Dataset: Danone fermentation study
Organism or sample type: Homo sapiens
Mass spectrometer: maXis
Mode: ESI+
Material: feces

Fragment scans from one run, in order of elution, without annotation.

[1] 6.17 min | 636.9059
m/z = 89.0603,102.0671,133.0858,177.1118,221.1389,287.1473,291.2314,337.1068,407.2024,495.2566,565.3218,625.9144,628.3906,628.8943,629.3992,633.4214,634.4223,636.9064
Abund = 33,9,34,21,10,8,12,9,7,8,11,10,29,19,8,31,21,100

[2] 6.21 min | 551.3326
m/z = 85.1012,89.0601,121.0658,127.1485,165.0901,177.1130,188.1036,210.1192,232.1342,243.1507,271.1521,407.2152,525.2847,540.8443,548.3458,548.8505,549.3544,551.3312
Abund = 3,6,2,2,2,2,2,2,2,2,2,2,2,2,2,4,4,100

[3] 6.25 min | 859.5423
m/z = 113.9135,133.0812,199.0947,230.1173,262.9017,341.2086,614.7258,683.9382,705.4183,743.4482,773.4302,774.4334,781.5376,822.5165,855.5875,856.3810,857.5721,859.5436
Abund = 1,2,2,2,1,2,1,1,1,1,5,1,1,2,4,2,1,100

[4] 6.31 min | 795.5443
m/z = 99.0825,133.0823,257.0381,319.2213,337.1018,461.2749,467.3148,482.3231,487.2594,574.7069,697.3090,791.4216,791.5848,792.5933,793.3192,793.5307,793.9918,795.5433
Abund = 1,2,1,2,3,1,1,1,1,1,1,1,1,1,1,11,1,100

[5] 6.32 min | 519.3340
m/z = 85.1018,89.0584,99.1166,113.1329,127.1454,133.0856,177.1154,188.1099,210.1190,241.2084,254.1445,372.6749,417.2358,508.3412,516.3628,516.8463,517.3719,519.3325
Abund = 4,5,1,3,2,8,6,2,2,2,3,1,2,2,2,3,100,86

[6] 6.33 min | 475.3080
m/z = 89.0601,99.1143,133.0869,149.1294,165.0897,177.1132,188.1062,301.2251,333.1931,373.2205,457.3035,464.3153,464.8201,465.8222,472.2914,472.8302,473.3453,475.3079
Abund = 5,2,4,2,4,5,2,2,2,4,2,4,2,2,2,2,89,100

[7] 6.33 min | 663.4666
m/z = 121.0697,133.0874,184.0744,210.1124,245.1830,323.2565,365.1368,366.1436,409.3285,591.9695,629.3969,654.9174,659.8928,660.4105,660.5239,661.4510,661.8953,663.4664
Abund = 1,1,2,1,1,1,3,1,1,1,1,1,1,1,1,14,3,100

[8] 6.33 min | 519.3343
m/z = 89.0592,113.1327,127.1464,133.0849,177.1113,188.0991,232.1292,241.2225,254.1445,323.2166,417.2362,508.3507,508.8469,516.3196,516.8539,517.3063,517.3711,519.3332
Abund = 4,2,2,4,4,2,3,2,2,2,3,2,2,2,3,5,77,100

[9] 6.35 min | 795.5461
m/z = 89.0610,117.0901,133.0859,319.2232,323.2597,337.0996,478.2556,493.2387,495.3049,496.3078,496.3538,497.3214,498.3329,499.3423,791.5927,792.5893,793.5337,795.5454
Abund = 1,1,1,1,1,1,1,1,1,1,1,1,1,1,2,1,6,100

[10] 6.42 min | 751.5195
m/z = 747.5638,748.5675,749.4973,751.5187
Abund = 1,1,1,100

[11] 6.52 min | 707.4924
m/z = 704.5389,707.4934
Abund = 1,100

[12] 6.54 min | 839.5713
m/z = 89.0602,835.6188,836.6252,837.6307,839.5710
Abund = 1,2,2,1,100

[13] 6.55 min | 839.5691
m/z = 133.0864,835.6143,836.6212,839.5709
Abund = 1,2,1,100

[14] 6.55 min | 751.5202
m/z = 747.5644,748.5691,751.5182
Abund = 1,1,100

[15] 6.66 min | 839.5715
m/z = 89.0590,133.0845,177.1134,835.6146,836.6144,839.5710
Abund = 1,1,1,1,1,100

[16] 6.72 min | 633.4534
m/z = 121.0660,178.0570,185.1145,222.1027,311.2628,337.1008,349.1802,355.2862,538.9534,575.4000,576.4407,578.4155,589.3906,618.4374,630.4770,631.2806,631.4225,633.4560
Abund = 1,1,1,1,1,2,1,1,1,5,1,1,1,1,1,1,3,100

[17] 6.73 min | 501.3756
m/z = 117.0826,135.0055,158.9623,175.1395,176.1359,189.1625,195.1521,261.1473,393.3098,395.2251,436.4847,444.3351,445.3548,485.3153,498.8232,499.1654,499.3603,501.3739
Abund = 1,1,1,1,1,1,1,1,1,1,1,1,1,1,1,1,4,100

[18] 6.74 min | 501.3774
m/z = 121.0315,175.1305,210.1123,253.2580,256.9713,262.1320,370.8831,395.7422,443.3426,444.3382,483.4135,485.3513,493.3291,497.8169,498.3932,499.3328,499.3661,501.3728
Abund = 1,1,1,1,1,1,1,1,3,1,1,1,1,1,1,2,3,100

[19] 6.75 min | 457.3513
m/z = 113.1333,139.0724,187.1601,207.1701,215.1467,229.1566,232.9202,233.1547,255.1716,281.2090,325.2051,347.1557,360.2377,399.3104,437.3535,455.2961,455.3473,457.3491
Abund = 1,1,1,2,1,3,1,2,1,1,1,1,1,2,1,1,9,100

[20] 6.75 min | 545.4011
m/z = 125.0258,241.1599,245.1399,255.1372,337.0995,338.1109,371.2181,432.2482,477.3374,479.1216,487.3588,501.3399,506.3033,535.8325,537.4009,543.3481,543.3879,545.3979
Abund = 1,1,1,1,1,1,1,1,1,1,3,1,1,1,1,3,2,100

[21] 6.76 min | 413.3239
m/z = 95.0855,97.1019,102.0693,109.1020,133.0996,169.1032,235.7509,271.1985,364.0643,379.2204,394.2486,395.1935,395.3672,396.3678,411.0741,411.3094,411.3802,413.3235
Abund = 2,1,1,2,2,1,1,2,1,1,2,1,6,2,1,1,1,100

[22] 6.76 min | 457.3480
m/z = 135.1147,187.1142,189.1598,191.1020,207.1737,229.1578,233.1503,234.1618,247.1647,283.2048,289.2232,399.3104,437.3339,438.3450,441.3199,455.3017,455.3518,457.3463
Abund = 1,1,2,2,6,10,4,2,3,2,1,3,3,2,1,3,17,100

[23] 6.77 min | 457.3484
m/z = 149.0611,163.1476,165.1261,189.1580,207.1761,221.1374,229.1599,230.1643,233.1557,234.1558,247.1740,248.1823,301.2112,337.1128,437.3399,438.3596,455.3495,457.3481
Abund = 1,1,1,1,5,1,5,1,2,1,1,2,1,1,2,1,19,100

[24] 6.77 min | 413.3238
m/z = 102.0521,123.1212,133.1017,135.1186,149.0603,159.1205,187.1516,216.8654,247.1214,376.6909,378.3339,385.3938,395.3620,395.3889,411.2207,411.3093,411.3571,413.3221
Abund = 2,1,1,1,1,2,1,1,2,2,1,1,5,2,1,3,1,100

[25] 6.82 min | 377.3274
m/z = 85.1016,89.0600,99.1189,107.0710,113.1309,127.1501,133.0873,141.1634,151.0957,177.1107,183.2141,195.0742,195.1234,196.1094,196.1299,271.2603,375.1572,377.3273
Abund = 8,100,7,9,5,6,34,5,17,26,9,5,89,5,13,6,5,86

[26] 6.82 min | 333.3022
m/z = 85.0994,89.0585,90.0660,99.1183,107.0701,113.1336,127.1492,133.0906,137.1319,140.9869,141.1683,149.0580,151.0725,151.0958,152.1010,227.2401,248.9456,333.2982
Abund = 13,100,5,6,11,8,8,5,5,5,5,7,15,87,8,5,5,5

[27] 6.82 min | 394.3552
m/z = 85.1001,89.0600,104.0406,107.0697,114.1333,127.1451,133.0848,151.0968,177.1125,195.1216,197.1269,333.3061,337.1133,377.2549,377.3247,377.3764,378.3275,379.3309
Abund = 8,25,3,3,3,5,15,16,11,59,3,4,3,3,100,4,23,3

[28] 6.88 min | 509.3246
m/z = 83.0870,85.1018,86.1048,89.0608,109.0998,117.0870,125.0913,133.0852,147.1093,165.0915,177.1131,187.1441,240.1923,279.2286,280.2357,481.2657,507.3089,509.3236
Abund = 10,6,6,26,13,7,6,36,8,6,17,8,6,11,8,6,46,100

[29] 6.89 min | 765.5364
m/z = 89.0622,98.9215,273.1829,285.1882,337.1057,347.1974,421.2472,421.3043,449.3231,483.2318,684.9801,761.5785,762.4806,762.7972,763.1434,763.4451,763.5212,765.5322
Abund = 1,1,1,1,2,1,1,2,1,1,1,3,3,1,1,2,2,100

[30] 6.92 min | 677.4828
m/z = 125.0319,135.0449,192.1612,192.8882,195.0953,323.0390,337.1028,338.1060,364.3128,365.1350,366.1406,572.8687,619.4100,657.5350,674.4379,675.3959,675.4636,677.4827
Abund = 1,1,1,1,1,1,6,2,1,14,3,1,1,1,1,1,1,100
